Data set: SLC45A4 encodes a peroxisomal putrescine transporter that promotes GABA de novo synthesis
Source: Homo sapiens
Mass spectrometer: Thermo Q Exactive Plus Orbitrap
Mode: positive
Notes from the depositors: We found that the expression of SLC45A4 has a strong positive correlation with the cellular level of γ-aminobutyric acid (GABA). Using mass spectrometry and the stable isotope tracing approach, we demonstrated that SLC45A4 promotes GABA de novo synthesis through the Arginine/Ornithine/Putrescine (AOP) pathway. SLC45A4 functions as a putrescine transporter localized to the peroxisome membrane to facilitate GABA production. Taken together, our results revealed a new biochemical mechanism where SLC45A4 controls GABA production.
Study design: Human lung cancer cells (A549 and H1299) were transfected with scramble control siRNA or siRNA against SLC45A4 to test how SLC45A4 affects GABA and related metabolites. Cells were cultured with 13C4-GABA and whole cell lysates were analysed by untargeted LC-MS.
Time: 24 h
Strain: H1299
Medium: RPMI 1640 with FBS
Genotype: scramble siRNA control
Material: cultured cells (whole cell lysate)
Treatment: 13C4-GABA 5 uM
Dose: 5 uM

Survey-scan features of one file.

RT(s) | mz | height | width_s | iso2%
392 | 872.914 | 6.9e4 | 2 | -
392 | 427.990 | 2.5e5 | 8 | -
392 | 277.089 | 2.0e5 | 5 | -
392 | 768.437 | 1.9e5 | 2 | -
392 | 541.950 | 1.6e5 | 4 | -
392 | 534.974 | 1.6e5 | 4 | -
392 | 686.435 | 1.5e5 | 2 | -
392 | 860.961 | 1.4e5 | 2 | -
392 | 656.912 | 1.4e5 | 2 | -
392 | 576.016 | 1.2e5 | 3 | -
392 | 870.936 | 1.2e5 | 4 | -
392 | 135.003 | 1.1e5 | 4 | -
392 | 952.939 | 9.0e4 | 2 | -
392 | 410.041 | 9.0e4 | 2 | -
392 | 838.458 | 3.1e5 | 4 | -
392 | 105.027 | 3.0e5 | 2 | -
392 | 568.974 | 2.0e5 | 3 | -
392 | 623.953 | 1.8e5 | 16 | -
392 | 474.000 | 1.0e5 | 3 | -
392 | 710.961 | 1.0e5 | 2 | -
392 | 821.419 | 9.8e4 | 2 | -
392 | 502.939 | 8.6e4 | 2 | -
393 | 575.975 | 3.0e5 | 3 | -
393 | 612.984 | 2.7e5 | 7 | -
393 | 707.945 | 2.4e5 | 3 | -
393 | 104.959 | 2.4e5 | 2 | -
393 | 830.950 | 2.2e5 | 2 | -
393 | 518.989 | 1.9e5 | 11 | -
393 | 748.946 | 1.8e5 | 1 | -
393 | 740.966 | 1.7e5 | 2 | -
393 | 186.915 | 1.5e5 | 2 | -
393 | 584.942 | 1.2e5 | 2 | -
393 | 844.984 | 1.1e5 | 2 | -
393 | 742.965 | 1.1e5 | 2 | -
393 | 604.431 | 1.1e5 | 2 | -
393 | 366.138 | 9.6e4 | 4 | -
393 | 776.988 | 9.0e4 | 2 | -
393 | 920.462 | 2.6e5 | 9 | -
393 | 458.969 | 2.2e5 | 14 | -
393 | 943.922 | 1.9e5 | 2 | -
